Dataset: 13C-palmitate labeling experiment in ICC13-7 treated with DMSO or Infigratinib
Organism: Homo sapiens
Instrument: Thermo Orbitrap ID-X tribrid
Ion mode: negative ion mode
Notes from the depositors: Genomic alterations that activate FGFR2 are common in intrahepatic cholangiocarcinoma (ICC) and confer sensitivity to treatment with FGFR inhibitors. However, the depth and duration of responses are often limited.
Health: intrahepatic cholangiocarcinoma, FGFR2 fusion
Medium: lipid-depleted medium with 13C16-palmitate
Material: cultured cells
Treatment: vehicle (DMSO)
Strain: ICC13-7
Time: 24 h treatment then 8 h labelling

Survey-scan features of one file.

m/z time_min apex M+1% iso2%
166.957 23.52 3.2e5 - -
94.981 23.55 1.7e6 - -
100.986 23.55 1.5e6 - -
175.043 23.55 4.5e5 2 3
144.975 23.55 3.7e5 0 -
122.968 23.55 2.4e5 - -
122.967 23.57 2.9e5 - -
160.949 23.57 2.6e5 - -
144.975 23.57 1.5e5 1 -
138.942 23.57 9.6e4 - -
100.986 23.60 1.5e6 - -
116.960 23.61 3.4e5 - -
138.941 23.61 2.2e5 - -
160.949 23.65 2.8e5 - -
162.960 23.65 2.2e5 - -
100.986 23.66 1.6e6 - -
175.043 23.66 4.4e5 - -
144.975 23.66 3.8e5 - -
116.959 23.66 3.3e5 - -
116.960 23.69 6.0e5 - -
166.957 23.69 3.8e5 - -
78.959 23.69 2.7e5 - -
188.939 23.69 2.6e5 - -
116.929 23.69 1.6e5 - -
122.967 23.70 2.5e5 - -
100.986 23.73 1.4e6 - -
212.075 23.73 7.6e5 - -
144.975 23.73 3.5e5 - -
162.960 23.73 2.2e5 - -
105.000 23.73 1.8e5 - -
116.960 23.75 2.7e5 - -
94.981 23.78 1.7e6 - -
76.970 23.78 6.2e5 - -
122.968 23.78 2.1e5 - -
175.043 23.79 4.8e5 - -
116.960 23.79 4.2e5 - -
144.975 23.83 3.1e5 - -
116.960 23.84 2.2e5 - -
138.941 23.84 1.4e5 - -
94.981 23.87 1.6e6 - -
100.986 23.87 1.5e6 - -
144.975 23.87 3.7e5 - -
116.960 23.87 3.3e5 - -
162.960 23.87 3.0e5 1 -
188.939 23.87 2.9e5 - -
204.913 23.87 2.1e5 - -
175.043 23.88 4.9e5 - -
122.968 23.88 2.5e5 - -
100.986 23.88 2.4e5 - -
160.949 23.88 1.6e5 2 -
156.943 23.88 1.4e5 - -
94.981 23.91 1.7e6 - -
76.970 23.91 6.4e5 - -
116.960 23.91 3.2e5 - -
116.929 23.91 1.8e5 - -
94.981 23.96 1.7e6 - -
116.960 23.96 2.8e5 - -
100.986 23.97 1.4e6 - -
166.957 23.97 3.2e5 - -
144.975 24.00 3.3e5 - -
162.960 24.00 2.4e5 - -
204.913 24.00 1.7e5 - -
156.943 24.00 1.4e5 - -
122.967 24.02 2.3e5 - -
144.975 24.02 2.2e5 - -
166.957 24.02 1.2e5 - -
212.075 24.05 7.9e5 - -
76.970 24.05 6.7e5 - -
175.043 24.05 4.9e5 - -
188.939 24.05 1.7e5 - -
100.986 24.06 1.3e6 - -
122.967 24.06 2.5e5 - -
116.959 24.06 1.6e5 - -
160.949 24.06 1.1e5 - -
94.981 24.09 1.7e6 0 3
175.043 24.09 5.1e5 2 -
78.959 24.09 2.7e5 - -
116.960 24.11 2.1e5 - -
160.949 24.11 1.0e5 - -
94.981 24.14 1.7e6 0 3
100.986 24.14 1.2e6 - -
76.970 24.14 6.5e5 - -
96.970 24.14 2.5e5 - -
144.975 24.15 2.9e5 0 -
156.943 24.15 1.3e5 - -
175.043 24.18 5.2e5 - -
116.929 24.18 2.1e5 - -
122.968 24.18 1.5e5 - -
194.906 24.18 1.2e5 - -
122.967 24.20 2.9e5 - -
166.958 24.20 1.2e5 - -
100.986 24.23 1.1e6 0 -
144.975 24.23 2.7e5 0 -
116.960 24.23 1.8e5 - -
188.939 24.23 1.4e5 - -
172.958 24.24 9.7e4 - -
100.986 24.28 1.1e6 0 -
78.959 24.28 2.7e5 - -
162.960 24.28 1.5e5 - -
194.906 24.28 1.4e5 - -
144.975 24.29 2.1e5 - -
122.968 24.29 1.9e5 - -
100.986 24.32 1.2e6 0 1
144.975 24.32 2.6e5 - -
166.957 24.32 2.1e5 - -
175.043 24.33 5.3e5 - -
116.929 24.33 2.3e5 - -
116.960 24.33 1.7e5 - -
156.943 24.33 1.5e5 1 -
144.975 24.37 2.6e5 - -
194.906 24.37 1.4e5 - -
100.986 24.38 1.1e6 - -
175.043 24.46 5.4e5 - -
144.975 24.46 2.4e5 - -
116.929 24.46 2.3e5 - -
166.957 24.46 2.0e5 - -
116.960 24.46 1.4e5 - -
94.981 24.50 1.7e6 - -
212.075 24.50 7.9e5 - -
76.970 24.50 6.3e5 - -
144.975 24.50 2.6e5 - -
162.960 24.50 1.6e5 - -
156.943 24.50 1.4e5 - -
100.986 24.51 2.5e5 - -
175.043 24.51 2.1e5 - -
144.975 24.51 2.0e5 - -
122.967 24.51 1.7e5 - -
166.957 24.51 1.1e5 - -
175.043 24.55 5.0e5 - -
105.000 24.55 1.9e5 - -
100.986 24.56 1.1e6 - -
172.958 24.56 1.0e5 - -
94.981 24.59 1.6e6 0 -
76.970 24.59 6.5e5 - -
90.971 24.59 4.0e5 - -
166.957 24.61 1.8e5 - -
194.906 24.61 1.5e5 - -
175.043 24.65 5.3e5 6 -
144.975 24.65 2.6e5 - -
116.929 24.65 2.2e5 - -
122.968 24.65 1.7e5 - -
116.960 24.65 1.0e5 - -
100.986 24.68 1.0e6 - -
162.960 24.68 2.0e5 1 -
188.939 24.68 1.5e5 - -
144.975 24.69 2.0e5 - -
166.957 24.69 1.8e5 - -
122.967 24.69 1.5e5 - -
94.981 24.72 1.7e6 - -
90.971 24.72 4.1e5 - -
78.959 24.72 2.7e5 - -
144.975 24.72 2.4e5 - -
100.986 24.77 1.0e6 - -
156.943 24.77 1.4e5 - -
175.043 24.78 5.4e5 - -
100.986 24.78 2.9e5 - -
144.975 24.78 2.6e5 - -
166.957 24.78 2.0e5 - -
122.968 24.78 1.7e5 - -
194.906 24.78 1.5e5 - -
188.939 24.81 1.3e5 - -
122.968 24.86 1.1e5 - -
100.986 24.87 1.1e6 - -
116.929 24.87 2.3e5 - -
122.967 24.87 1.7e5 - -
76.970 24.90 6.4e5 - -
175.043 24.90 5.4e5 0 3
105.000 24.90 1.8e5 - -
175.043 24.92 2.3e5 14 7
94.981 24.95 1.7e6 0 -
100.986 24.95 9.7e5 - -
175.043 24.95 5.2e5 6 3
90.971 24.95 4.2e5 - -
78.959 24.95 2.6e5 - -
156.943 24.95 1.3e5 - -
122.967 24.99 1.9e5 - -
194.906 24.99 1.6e5 - -
172.958 24.99 1.1e5 - -
175.043 25.01 5.4e5 - -
144.975 25.01 2.6e5 - -
116.929 25.01 2.3e5 - -
166.957 25.01 1.0e5 - -
100.986 25.04 1.1e6 0 -
162.960 25.04 2.1e5 1 -
188.939 25.04 1.9e5 2 -
122.968 25.04 1.7e5 - -
156.943 25.04 1.5e5 - -
228.932 25.04 1.3e5 - -
166.957 25.05 2.3e5 - -
175.043 25.08 5.3e5 - -
144.975 25.08 2.1e5 - -
105.000 25.08 1.8e5 1 -
175.043 25.10 2.2e5 - -
122.967 25.10 2.1e5 - -
144.975 25.10 2.0e5 - -
94.981 25.13 1.7e6 - -
100.986 25.13 9.1e5 - -
212.075 25.13 8.3e5 0 -
175.043 25.13 5.5e5 - -
122.967 25.14 1.6e5 - -
